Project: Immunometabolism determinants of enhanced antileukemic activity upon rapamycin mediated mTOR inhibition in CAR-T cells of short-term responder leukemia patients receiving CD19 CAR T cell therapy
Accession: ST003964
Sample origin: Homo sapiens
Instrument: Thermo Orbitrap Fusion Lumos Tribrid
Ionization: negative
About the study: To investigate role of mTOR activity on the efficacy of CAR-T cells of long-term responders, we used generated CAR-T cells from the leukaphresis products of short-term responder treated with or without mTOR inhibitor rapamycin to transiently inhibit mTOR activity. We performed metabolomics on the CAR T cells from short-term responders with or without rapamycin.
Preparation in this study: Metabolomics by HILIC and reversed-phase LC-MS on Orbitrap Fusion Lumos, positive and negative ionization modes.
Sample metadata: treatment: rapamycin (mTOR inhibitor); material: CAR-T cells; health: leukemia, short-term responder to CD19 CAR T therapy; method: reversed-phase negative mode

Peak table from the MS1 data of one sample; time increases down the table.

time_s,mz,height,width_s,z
77,274.105,1.1e5,4,-
77,173.843,3.3e5,12,-
77,178.834,1.3e5,11,-
77,243.756,1.1e5,11,-
77,212.806,1.0e5,8,-
77,469.046,8.7e4,5,-
77,567.023,7.1e4,4,-
78,203.799,6.1e5,13,-
78,181.839,3.9e5,13,-
78,198.840,3.8e5,6,-
78,318.705,2.1e5,9,-
78,211.831,1.5e5,21,-
78,161.876,8.1e4,12,-
78,320.702,7.2e4,12,-
79,196.843,6.1e5,5,-
79,150.887,4.3e5,8,-
79,295.737,1.5e5,13,-
79,165.844,1.1e5,21,-
79,138.921,8.4e4,15,-
79,316.708,3.2e5,10,-
79,314.712,2.0e5,10,-
79,380.005,1.8e5,6,-
79,299.731,1.1e5,13,-
79,186.965,8.3e4,19,-
80,297.734,2.1e5,12,-
80,442.005,1.2e5,6,-
80,420.023,1.1e5,6,-
81,197.800,4.8e5,12,-
81,439.087,1.3e5,5,-
81,197.828,1.3e5,7,-
81,197.791,1.1e5,8,-
81,195.832,1.0e5,10,-
81,199.791,8.4e4,3,-
81,195.795,8.2e4,5,-
81,377.087,4.2e5,6,1
81,162.842,2.7e5,9,-
81,168.833,9.0e4,11,-
81,317.768,8.2e4,13,-
81,226.086,7.9e4,10,-
82,197.798,4.4e5,13,-
82,195.804,4.1e5,10,-
82,195.801,3.6e5,12,-
82,166.836,2.3e5,10,-
82,154.899,1.1e5,15,-
82,279.794,1.1e5,15,-
82,208.947,7.4e4,14,-
82,164.840,3.7e5,12,-
82,245.044,2.8e5,14,-
82,339.750,2.3e5,12,-
82,397.709,1.4e5,8,-
82,168.851,1.4e5,10,-
82,222.843,1.3e5,17,-
82,412.740,8.5e4,10,-
82,395.712,8.0e4,10,-
83,337.753,1.8e5,11,-
83,176.885,1.7e5,18,-
83,341.747,1.4e5,9,-
83,343.791,1.2e5,18,-
83,276.836,1.1e5,10,-
83,180.876,1.1e5,14,-
83,401.750,1.0e5,15,-
83,399.706,1.0e5,8,-
83,260.768,7.4e4,11,-
83,361.732,7.4e4,11,-
83,455.668,7.2e4,10,-
84,126.905,3.6e5,3,-
84,254.854,1.9e5,16,-
84,341.794,1.9e5,18,-
84,178.879,1.3e5,15,-
84,188.867,1.3e5,21,-
84,336.792,8.8e4,10,-
84,174.887,5.0e5,17,-
84,200.965,1.8e5,23,-
84,316.855,1.7e5,13,-
84,411.654,1.2e5,4,-
84,413.651,1.1e5,6,-
84,281.791,1.1e5,14,-
84,399.753,1.1e5,11,-
84,363.776,9.8e4,16,-
84,439.685,9.4e4,6,-
84,194.875,8.8e4,20,-
84,190.863,8.2e4,20,-
84,415.648,7.5e4,5,-
84,306.780,7.1e4,13,-
85,338.836,1.3e5,11,-
85,294.847,9.7e4,10,-
85,441.683,9.2e4,7,-
85,481.691,7.2e4,9,-
86,305.817,1.5e5,24,-
87,189.871,9.8e4,18,-
87,222.916,9.7e4,13,-
87,231.864,4.2e5,9,-
87,665.070,9.9e4,8,-
87,236.888,8.4e4,18,-
87,206.840,7.4e4,20,-
88,233.861,1.4e5,9,-
88,104.954,1.2e5,16,-
88,332.031,1.1e5,8,-
88,369.006,9.5e4,8,-
89,195.808,3.1e5,5,-
89,277.770,1.4e5,13,-
89,274.955,1.1e5,5,-
89,299.851,8.4e4,7,-
89,276.109,7.9e4,5,-
89,190.973,1.9e5,5,-
89,243.791,1.3e5,21,-
89,199.899,1.1e5,9,-
89,212.955,1.1e5,5,-
89,128.882,8.1e4,8,-
89,197.895,7.7e4,16,-
90,252.973,1.9e5,5,-
90,115.004,1.6e5,5,-
90,221.903,1.3e5,7,-
90,136.895,1.1e5,7,-
90,257.879,1.1e5,5,-
90,190.905,7.6e4,10,-
90,259.876,7.6e4,5,-
90,244.898,7.3e4,13,-
90,227.895,3.8e5,10,-
90,188.908,1.9e5,10,-
90,587.030,1.7e5,12,1
90,279.768,1.5e5,12,-
90,204.902,9.4e4,8,-
90,342.825,8.5e4,6,-
91,197.902,2.9e5,8,-
91,251.823,1.0e5,9,-
91,309.880,8.3e4,7,-
91,164.957,6.1e5,16,-
91,161.850,3.7e5,20,-
91,163.847,3.4e5,21,-
91,203.844,2.4e5,21,-
91,241.794,1.9e5,19,-
91,187.874,1.5e5,17,-
91,275.089,1.5e5,5,-
92,219.863,1.6e5,18,-
92,580.047,1.1e5,9,-
92,102.957,9.2e4,16,-
92,213.873,8.6e4,19,-
93,153.869,6.8e5,9,-
93,155.866,4.2e5,9,-
94,136.892,7.6e5,5,-
94,146.046,6.2e5,4,1
94,159.860,5.6e5,8,-
94,288.958,3.8e5,5,-
94,250.984,3.7e5,5,-
94,310.987,2.6e5,5,-
94,170.871,1.7e5,17,-
94,186.866,1.7e5,17,-
94,253.992,1.6e5,5,-
94,251.995,1.5e5,5,-
94,458.099,9.2e4,4,-
94,261.013,9.1e4,5,-
94,137.892,8.8e4,4,-
94,313.995,8.3e4,5,-
94,282.968,7.8e4,3,-
94,378.975,7.6e4,6,-
94,370.943,7.5e4,4,-
94,248.987,5.8e5,5,-
94,115.921,5.2e5,8,-
94,137.036,4.5e5,3,-
94,348.168,4.4e5,3,1
94,114.934,4.3e5,28,-
94,100.934,3.6e5,17,-
94,278.060,3.3e5,5,-
94,141.913,3.1e5,5,-
94,207.044,3.1e5,3,-
94,270.052,2.7e5,5,-
94,135.895,2.7e5,5,-
94,259.016,2.6e5,5,-
94,132.924,2.5e5,7,-
94,118.927,2.5e5,28,-
94,394.174,2.2e5,3,1
94,260.023,2.1e5,5,-
94,400.140,2.0e5,3,-
94,338.140,2.0e5,3,-
94,341.148,1.8e5,4,-
94,268.031,1.7e5,5,-
94,351.176,1.5e5,3,-
94,321.016,1.4e5,7,-
94,132.868,1.4e5,16,-
94,216.854,1.3e5,21,-
94,658.987,1.3e5,9,-
94,132.900,1.3e5,5,-
94,284.026,1.3e5,5,-
94,315.050,1.2e5,5,-
94,164.927,1.2e5,15,-
94,416.156,1.2e5,3,-
94,126.881,1.2e5,16,-
94,215.026,1.2e5,3,-
94,143.910,1.1e5,5,-
94,368.946,1.1e5,5,-
94,343.144,1.1e5,4,-
94,249.995,1.1e5,4,-
94,497.102,1.1e5,6,-
94,103.920,1.0e5,5,-
94,406.127,1.0e5,5,-
94,172.868,1.0e5,16,-
94,225.055,1.0e5,3,-
94,161.857,9.7e4,7,-
94,473.297,9.6e4,2,-
